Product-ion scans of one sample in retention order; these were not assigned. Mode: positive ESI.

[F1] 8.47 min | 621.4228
MZ = { 74.0970, 183.1623, 185.1594, 147.1856 };
abundance = { 1000, 472, 111, 83 };

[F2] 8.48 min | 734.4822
MZ = { 74.0970, 183.1621, 185.1592, 147.1854, 217.8298, 217.8561, 184.1655, 57.0704, 75.1003, 294.2245 };
abundance = { 1000, 451, 431, 119, 78, 53, 35, 34, 33, 31 };

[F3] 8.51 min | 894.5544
MZ = { 183.1623, 74.0970, 185.1595, 403.2914, 401.2932, 147.1856, 294.2245, 405.2880, 136.9896, 356.6695, 85.9237, 148.9065, 108.0208 };
abundance = { 1000, 779, 328, 250, 138, 130, 91, 45, 42, 41, 40, 38, 36 };

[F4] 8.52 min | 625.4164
MZ = { 74.0971, 185.1594, 183.1628, 147.1859, 75.1005, 57.0708, 303.3408, 236.9522, 346.9619 };
abundance = { 1000, 255, 191, 88, 51, 49, 40, 35, 30 };

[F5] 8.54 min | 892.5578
MZ = { 183.1624, 74.0971, 401.2935, 403.2887, 147.1850, 185.1592, 292.2272, 382.8675, 315.9702, 125.8270, 384.9891, 69.9514 };
abundance = { 1000, 765, 215, 162, 132, 121, 120, 55, 48, 46, 44, 37 };

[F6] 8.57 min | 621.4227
MZ = { 74.0970, 183.1623, 185.1590, 147.1854 };
abundance = { 1000, 498, 122, 96 };

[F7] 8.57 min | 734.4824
MZ = { 74.0970, 185.1593, 183.1624, 147.1861, 57.0704 };
abundance = { 1000, 412, 403, 102, 36 };

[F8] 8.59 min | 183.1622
MZ = { 74.0970, 113.9639, 131.9744, 159.9689, 57.0706, 72.9377, 90.9482, 155.9751, 141.9592, 56.9429, 95.0859, 168.0926, 155.0856, 177.9559 };
abundance = { 1000, 255, 110, 93, 84, 80, 53, 51, 49, 44, 44, 40, 38, 35 };

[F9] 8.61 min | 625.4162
MZ = { 74.0970, 185.1592, 183.1621, 75.1001, 147.1856, 271.1505 };
abundance = { 1000, 265, 208, 62, 60, 30 };

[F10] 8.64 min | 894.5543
MZ = { 183.1623, 74.0970, 185.1595, 403.2889, 147.1859, 401.2947, 223.7814, 292.2292, 294.2257, 549.0499, 709.9474, 84.1122 };
abundance = { 1000, 895, 333, 198, 169, 116, 74, 58, 55, 53, 50, 36 };

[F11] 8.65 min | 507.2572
MZ = { 507.2568, 74.0970, 303.3391, 93.0708, 466.2439, 55.0107, 72.9862, 315.7860 };
abundance = { 1000, 225, 36, 31, 25, 22, 21, 21 };

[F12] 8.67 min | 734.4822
MZ = { 74.0970, 185.1592, 183.1621, 217.2355, 147.1854, 294.2246, 303.3275 };
abundance = { 1000, 460, 456, 176, 131, 39, 33 };

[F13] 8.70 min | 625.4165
MZ = { 74.0970, 185.1595, 183.1622, 147.1857, 75.1001, 57.0706 };
abundance = { 1000, 318, 176, 59, 49, 33 };

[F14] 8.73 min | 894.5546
MZ = { 183.1624, 74.0970, 185.1597, 403.2907, 147.1855, 401.2937, 221.1829, 292.2292, 221.1591, 294.2257, 405.2861, 549.6750, 544.9996, 80.9498 };
abundance = { 1000, 909, 364, 238, 145, 140, 94, 93, 84, 72, 49, 46, 41, 37 };

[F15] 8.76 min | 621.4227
MZ = { 74.0971, 183.1624, 185.1594, 147.1856 };
abundance = { 1000, 472, 129, 75 };

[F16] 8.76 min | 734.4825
MZ = { 74.0970, 183.1624, 185.1591, 147.1855, 218.0811, 294.2251, 184.1652 };
abundance = { 1000, 518, 475, 132, 92, 51, 32 };

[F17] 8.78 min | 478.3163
MZ = { 74.0971, 57.0705, 303.3358 };
abundance = { 1000, 114, 61 };

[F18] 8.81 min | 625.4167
MZ = { 74.0971, 185.1592, 183.1620, 75.1004, 147.1860 };
abundance = { 1000, 269, 165, 62, 60 };

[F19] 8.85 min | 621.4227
MZ = { 74.0970, 183.1623, 185.1592, 147.1857 };
abundance = { 1000, 466, 123, 104 };

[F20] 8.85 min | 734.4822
MZ = { 74.0970, 183.1623, 185.1592, 147.1857, 218.0863, 294.2236, 57.0706, 218.1127 };
abundance = { 1000, 493, 455, 123, 90, 49, 34, 32 };

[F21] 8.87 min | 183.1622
MZ = { 74.0970, 113.9640, 131.9743, 72.9378, 57.0706, 155.9743, 159.9688, 90.9479, 155.0852, 141.9585, 98.9845, 177.9571, 56.9428, 168.0925 };
abundance = { 1000, 260, 136, 123, 121, 99, 80, 59, 45, 38, 38, 37, 36, 35 };

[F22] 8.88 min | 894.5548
MZ = { 183.1623, 74.0970, 185.1594, 403.2924, 147.1856, 401.2948, 292.2266, 294.2254, 303.3425, 405.2902, 605.0611, 794.4199, 239.8595, 263.8257 };
abundance = { 1000, 936, 323, 229, 190, 161, 88, 71, 56, 48, 46, 43, 41, 37 };

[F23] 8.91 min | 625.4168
MZ = { 74.0970, 185.1596, 183.1626, 147.1850, 75.1003, 303.3227, 57.0703 };
abundance = { 1000, 268, 211, 105, 63, 63, 33 };

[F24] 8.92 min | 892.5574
MZ = { 183.1624, 74.0970, 401.2961, 185.1595, 292.2271, 147.1854, 303.3474, 403.2906, 303.3110, 581.8329, 438.9686, 248.3035, 611.9345, 321.8987 };
abundance = { 1000, 729, 268, 158, 144, 142, 106, 93, 66, 57, 57, 52, 51, 50 };

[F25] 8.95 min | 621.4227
MZ = { 74.0970, 183.1623, 185.1592, 147.1854 };
abundance = { 1000, 475, 126, 98 };

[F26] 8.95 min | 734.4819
MZ = { 74.0970, 183.1622, 185.1592, 147.1860, 303.3322, 184.1652, 57.0704, 75.1003 };
abundance = { 1000, 562, 514, 146, 52, 50, 36, 33 };

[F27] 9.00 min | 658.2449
MZ = { 74.0970, 57.0707, 530.2992, 59.0498, 465.7531, 164.0726, 346.1403, 107.9433, 272.9333, 275.1296 };
abundance = { 1000, 126, 106, 82, 50, 42, 41, 41, 40, 39 };

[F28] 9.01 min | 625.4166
MZ = { 74.0970, 185.1592, 183.1624, 147.1858, 303.3420, 75.1003 };
abundance = { 1000, 302, 187, 75, 58, 32 };

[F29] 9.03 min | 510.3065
MZ = { 74.0970, 217.9763, 183.1618, 57.0706, 303.3194, 217.9510 };
abundance = { 1000, 115, 101, 71, 45, 39 };

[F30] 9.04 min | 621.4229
MZ = { 74.0970, 183.1623, 185.1593, 147.1856 };
abundance = { 1000, 473, 123, 85 };

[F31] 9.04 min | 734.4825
MZ = { 74.0971, 183.1623, 185.1595, 217.8704, 147.1854, 75.1005 };
abundance = { 1000, 520, 515, 147, 127, 44 };

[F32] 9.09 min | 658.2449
MZ = { 74.0970, 57.0706, 530.2971 };
abundance = { 1000, 128, 34 };

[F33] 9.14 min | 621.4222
MZ = { 74.0970, 183.1622, 185.1592, 147.1856 };
abundance = { 1000, 548, 129, 103 };

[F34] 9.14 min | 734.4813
MZ = { 74.0971, 183.1624, 185.1593, 217.0487, 147.1855, 303.3336, 184.1661 };
abundance = { 1000, 443, 422, 170, 136, 44, 35 };

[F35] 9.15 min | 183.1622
MZ = { 74.0970, 105.0338, 113.9640, 131.9744, 72.9378, 57.0705, 159.9693, 90.9481, 81.0704, 71.0499, 95.0859, 155.9745, 155.0863, 56.9429 };
abundance = { 1000, 646, 298, 182, 135, 124, 95, 55, 49, 49, 48, 45, 43, 43 };

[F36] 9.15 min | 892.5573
MZ = { 183.1621, 74.0970, 401.2938, 147.1857, 185.1594, 292.2278, 403.2895, 225.2523, 792.9443, 287.0269, 701.4982, 270.1521, 761.5959, 95.1260 };
abundance = { 1000, 905, 307, 186, 181, 137, 136, 59, 48, 47, 44, 40, 40, 35 };

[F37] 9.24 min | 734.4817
MZ = { 74.0970, 183.1623, 185.1593, 217.0526, 147.1856, 294.2249, 303.3385, 184.1646, 57.0704 };
abundance = { 1000, 491, 460, 172, 122, 41, 38, 35, 32 };

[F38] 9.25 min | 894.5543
MZ = { 183.1622, 74.0970, 185.1597, 403.2948, 147.1856, 401.2928, 292.2276, 221.9384, 405.2872, 429.0056, 888.3206, 497.9640, 77.0494, 366.9048 };
abundance = { 1000, 923, 358, 240, 193, 150, 134, 94, 53, 48, 46, 43, 42, 42 };

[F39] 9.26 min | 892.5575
MZ = { 183.1624, 74.0970, 401.2931, 403.2909, 147.1852, 185.1589, 292.2269, 303.3356, 406.3728, 831.7828, 480.9618, 888.9456, 254.0315, 109.8931 };
abundance = { 1000, 692, 264, 151, 144, 128, 103, 76, 42, 38, 37, 36, 36, 32 };

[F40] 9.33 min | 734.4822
MZ = { 74.0970, 183.1624, 185.1592, 216.9753, 147.1857, 59.0499, 294.2245 };
abundance = { 1000, 461, 414, 162, 143, 69, 34 };

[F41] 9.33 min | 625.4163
MZ = { 74.0970, 185.1592, 183.1620, 75.1003, 303.3332, 147.1851, 57.0705, 374.9715, 107.9227, 175.8072 };
abundance = { 1000, 259, 225, 64, 59, 43, 41, 37, 35, 33 };

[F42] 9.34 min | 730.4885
MZ = { 74.0970, 183.1622, 185.1592, 147.1855, 292.2288 };
abundance = { 1000, 815, 160, 138, 42 };

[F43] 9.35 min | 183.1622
MZ = { 74.0970, 113.9639, 131.9744, 72.9378, 159.9695, 57.0705, 105.0336, 90.9479, 155.9743, 168.0929, 155.0851, 56.9428, 118.9916, 137.0020 };
abundance = { 1000, 301, 158, 127, 100, 87, 81, 70, 70, 63, 58, 54, 49, 45 };

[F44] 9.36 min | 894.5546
MZ = { 183.1623, 74.0970, 185.1593, 403.2932, 147.1859, 401.2939, 294.2274, 292.2277, 768.1207, 686.7761 };
abundance = { 1000, 743, 280, 221, 171, 110, 69, 65, 39, 32 };

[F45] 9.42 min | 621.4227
MZ = { 74.0970, 183.1622, 185.1591, 147.1856 };
abundance = { 1000, 478, 128, 97 };

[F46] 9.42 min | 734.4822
MZ = { 74.0970, 183.1623, 185.1592, 147.1857, 217.9327, 184.1658 };
abundance = { 1000, 453, 431, 101, 66, 33 };

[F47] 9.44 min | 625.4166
MZ = { 74.0970, 185.1591, 183.1624, 75.1001, 264.9767, 147.1857, 427.4312 };
abundance = { 1000, 289, 142, 69, 38, 38, 33 };

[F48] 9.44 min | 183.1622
MZ = { 74.0970, 113.9639, 131.9746, 72.9377, 57.0706, 159.9686, 137.0020, 105.0336, 118.9916, 155.9746, 90.9481, 155.0854, 168.0924, 177.9564 };
abundance = { 1000, 306, 182, 129, 112, 97, 81, 73, 64, 64, 61, 53, 50, 50 };

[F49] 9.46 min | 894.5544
MZ = { 183.1622, 74.0971, 185.1591, 403.2915, 401.2943, 147.1853, 294.2247, 223.0370, 286.0967, 340.1191, 737.5176, 240.7910, 659.5812, 91.9592 };
abundance = { 1000, 824, 387, 254, 165, 141, 92, 60, 41, 40, 40, 36, 36, 32 };

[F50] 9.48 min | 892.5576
MZ = { 183.1622, 74.0970, 217.1460, 401.2940, 185.1597, 147.1854, 292.2277, 403.2904, 303.3381, 294.2221, 355.8932, 85.0743, 78.0517, 331.6894 };
abundance = { 1000, 724, 298, 239, 160, 155, 115, 109, 86, 39, 38, 36, 35, 35 };

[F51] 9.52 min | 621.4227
MZ = { 74.0970, 183.1623, 185.1595, 147.1856 };
abundance = { 1000, 493, 129, 103 };

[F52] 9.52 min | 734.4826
MZ = { 74.0970, 185.1595, 183.1624, 147.1855, 222.2215, 294.2245 };
abundance = { 1000, 439, 402, 119, 44, 39 };

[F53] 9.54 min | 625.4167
MZ = { 74.0970, 185.1592, 183.1621, 219.1490, 545.3273, 383.2699, 147.1857, 75.1002, 57.0707, 523.1890, 468.7452, 502.1707 };
abundance = { 1000, 318, 212, 114, 93, 66, 63, 60, 36, 35, 34, 33 };

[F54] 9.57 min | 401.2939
MZ = { 74.0970, 343.1316, 183.1626, 218.0654, 147.1853, 80.9482 };
abundance = { 1000, 119, 116, 76, 44, 35 };

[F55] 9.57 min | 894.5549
MZ = { 183.1623, 74.0970, 185.1588, 403.2923, 218.1144, 147.1857, 401.2934, 292.2290, 303.3421, 294.2248, 541.7123, 561.2499, 128.1644, 390.9801 };
abundance = { 1000, 799, 305, 193, 188, 171, 141, 61, 53, 50, 40, 37, 35, 34 };

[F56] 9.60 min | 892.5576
MZ = { 183.1624, 74.0971, 401.2937, 147.1855, 185.1583, 403.2905, 221.9217, 221.9440, 292.2270, 741.9941, 412.9186, 328.6553 };
abundance = { 1000, 805, 179, 142, 139, 103, 87, 66, 55, 38, 36, 35 };

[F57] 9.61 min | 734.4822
MZ = { 74.0970, 185.1593, 183.1623, 147.1860, 217.9936, 218.0194, 184.1658 };
abundance = { 1000, 468, 464, 105, 92, 42, 36 };

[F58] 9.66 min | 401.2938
MZ = { 74.0970, 343.1308, 183.1619, 147.1859, 80.9483, 57.0704 };
abundance = { 1000, 124, 114, 40, 37, 36 };

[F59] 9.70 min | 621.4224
MZ = { 74.0970, 183.1623, 185.1593, 147.1857 };
abundance = { 1000, 529, 124, 110 };

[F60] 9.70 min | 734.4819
MZ = { 74.0970, 183.1622, 185.1594, 147.1858, 218.2483, 218.2214, 294.2247, 57.0706, 75.1001 };
abundance = { 1000, 472, 470, 147, 60, 56, 41, 35, 31 };

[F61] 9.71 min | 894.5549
MZ = { 183.1624, 74.0970, 185.1600, 403.2916, 147.1861, 401.2941, 292.2268, 294.2231, 405.2873, 787.2780, 746.1101, 534.7661 };
abundance = { 1000, 897, 298, 261, 192, 191, 80, 66, 61, 37, 36, 36 };

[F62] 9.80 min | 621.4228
MZ = { 74.0970, 183.1622, 343.1312, 185.1593, 147.1858, 493.2386 };
abundance = { 1000, 487, 173, 136, 106, 35 };

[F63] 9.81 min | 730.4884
MZ = { 74.0970, 183.1622, 185.1595, 147.1856, 217.9778, 292.2288 };
abundance = { 1000, 746, 160, 129, 59, 49 };

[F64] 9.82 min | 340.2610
MZ = { 74.0970, 98.9845, 57.0706, 155.0460 };
abundance = { 1000, 330, 157, 45 };

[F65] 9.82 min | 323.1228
MZ = { 62.9824, 323.1247, 210.9981, 195.0990, 223.0077 };
abundance = { 1000, 215, 100, 51, 38 };

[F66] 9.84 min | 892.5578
MZ = { 183.1623, 74.0971, 401.2933, 403.2901, 147.1853, 185.1589, 292.2270, 535.7785, 303.3366, 459.9859 };
abundance = { 1000, 847, 249, 160, 159, 147, 96, 41, 39, 37 };

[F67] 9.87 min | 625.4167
MZ = { 74.0971, 185.1590, 183.1628, 147.1858, 75.1003, 89.9337, 303.3173, 464.8121, 101.9161, 438.4542, 179.8295, 105.9194, 58.0732 };
abundance = { 1000, 428, 281, 87, 64, 53, 53, 47, 46, 44, 43, 38, 37 };

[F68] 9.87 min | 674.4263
MZ = { 74.0971, 183.1618, 185.1585, 57.0705, 303.3129, 555.1484, 137.0757, 151.9377, 363.2219, 98.8607, 297.7971 };
abundance = { 1000, 346, 91, 62, 52, 46, 46, 45, 44, 42, 40 };

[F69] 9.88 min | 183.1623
MZ = { 74.0970, 113.9639, 72.9377, 131.9742, 159.9693, 90.9482, 56.9429, 141.9583, 57.0705, 155.9742, 155.0852, 148.9770, 97.9687, 118.9673 };
abundance = { 1000, 738, 336, 327, 216, 146, 119, 100, 88, 76, 73, 71, 70, 53 };

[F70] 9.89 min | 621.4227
MZ = { 74.0970, 183.1623, 185.1593, 147.1860 };
abundance = { 1000, 498, 131, 88 };

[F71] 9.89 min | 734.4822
MZ = { 74.0970, 185.1594, 183.1622, 147.1859, 220.9315, 294.2237 };
abundance = { 1000, 424, 411, 105, 61, 41 };

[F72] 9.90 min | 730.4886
MZ = { 74.0970, 183.1623, 185.1594, 147.1856, 292.2278, 217.9900 };
abundance = { 1000, 902, 170, 146, 39, 30 };

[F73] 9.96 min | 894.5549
MZ = { 183.1623, 74.0971, 185.1591, 403.2910, 147.1858, 401.2943, 303.3348, 292.2296, 294.2249, 405.2877, 184.1657, 282.1348 };
abundance = { 1000, 857, 348, 204, 193, 171, 95, 59, 58, 38, 35, 33 };

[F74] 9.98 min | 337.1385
MZ = { 62.9824, 337.1387, 139.0157, 210.9978, 197.0572, 98.9844 };
abundance = { 1000, 325, 216, 49, 43, 39 };

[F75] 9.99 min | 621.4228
MZ = { 74.0971, 183.1624, 185.1593, 147.1858 };
abundance = { 1000, 500, 126, 84 };

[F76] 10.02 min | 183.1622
MZ = { 74.0970, 113.9640, 131.9743, 72.9377, 159.9694, 90.9482, 56.9430, 141.9588, 57.0707, 155.9740, 148.9771, 97.9692, 154.9899, 130.9668 };
abundance = { 1000, 662, 299, 279, 204, 126, 108, 98, 86, 70, 57, 49, 48, 40 };

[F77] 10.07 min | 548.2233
MZ = { 74.0970, 57.0705, 303.3272 };
abundance = { 1000, 101, 39 };

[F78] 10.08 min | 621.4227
MZ = { 74.0970, 183.1622, 185.1590, 147.1853 };
abundance = { 1000, 470, 114, 93 };

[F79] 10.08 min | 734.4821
MZ = { 74.0970, 185.1592, 183.1622, 147.1852, 294.2242, 184.1651 };
abundance = { 1000, 458, 443, 105, 40, 35 };

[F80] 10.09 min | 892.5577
MZ = { 183.1624, 74.0971, 401.2946, 185.1590, 147.1853, 403.2898, 292.2275, 63.9967, 207.7890 };
abundance = { 1000, 732, 236, 148, 138, 121, 82, 34, 31 };

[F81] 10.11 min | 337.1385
MZ = { 62.9824, 139.0156, 337.1385, 98.9845, 197.0572, 57.0706, 71.0859, 69.0703, 171.1169 };
abundance = { 1000, 405, 386, 104, 96, 49, 42, 35, 32 };

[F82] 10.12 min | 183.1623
MZ = { 74.0970, 113.9640, 72.9377, 131.9742, 159.9693, 141.9586, 90.9482, 56.9429, 57.0706, 148.9771, 118.9673, 97.9691, 155.9746, 168.0934 };
abundance = { 1000, 697, 347, 341, 253, 138, 134, 134, 124, 64, 60, 55, 54, 44 };

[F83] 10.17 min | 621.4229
MZ = { 74.0970, 183.1624, 147.1855, 185.1590 };
abundance = { 1000, 479, 104, 104 };

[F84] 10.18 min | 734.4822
MZ = { 74.0971, 183.1622, 185.1592, 147.1857, 303.3437, 57.0707, 75.1005 };
abundance = { 1000, 376, 341, 100, 52, 40, 36 };

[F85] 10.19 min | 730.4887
MZ = { 74.0970, 183.1622, 185.1592, 147.1856, 292.2292 };
abundance = { 1000, 850, 158, 129, 44 };

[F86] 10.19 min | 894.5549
MZ = { 183.1623, 74.0971, 185.1593, 403.2906, 147.1853, 401.2930, 292.2272, 294.2260, 405.2886 };
abundance = { 1000, 906, 294, 228, 162, 145, 69, 67, 51 };

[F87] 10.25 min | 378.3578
MZ = { 74.0970, 242.9906, 57.0705, 303.3264, 160.0823, 137.0498, 297.3499 };
abundance = { 1000, 147, 87, 47, 37, 31, 30 };

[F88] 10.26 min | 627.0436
MZ = { 371.2190, 74.0969, 217.1156, 303.3344 };
abundance = { 1000, 126, 108, 31 };

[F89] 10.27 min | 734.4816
MZ = { 74.0970, 185.1592, 183.1622, 147.1864, 220.2431, 75.1002, 294.2255 };
abundance = { 1000, 485, 471, 100, 66, 39, 33 };

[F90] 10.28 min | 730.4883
MZ = { 74.0970, 183.1622, 185.1591, 147.1856, 292.2285 };
abundance = { 1000, 842, 151, 141, 49 };

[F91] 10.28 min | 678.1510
MZ = { 74.0970, 217.0710, 57.0706, 217.0975, 183.1620, 89.0602 };
abundance = { 1000, 125, 119, 69, 33, 31 };

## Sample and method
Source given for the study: environmental samples
Mass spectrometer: Q Exactive
Preparation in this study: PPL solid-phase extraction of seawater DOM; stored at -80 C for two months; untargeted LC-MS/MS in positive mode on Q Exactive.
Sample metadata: method: LC-MS/MS positive mode, Q Exactive
Title: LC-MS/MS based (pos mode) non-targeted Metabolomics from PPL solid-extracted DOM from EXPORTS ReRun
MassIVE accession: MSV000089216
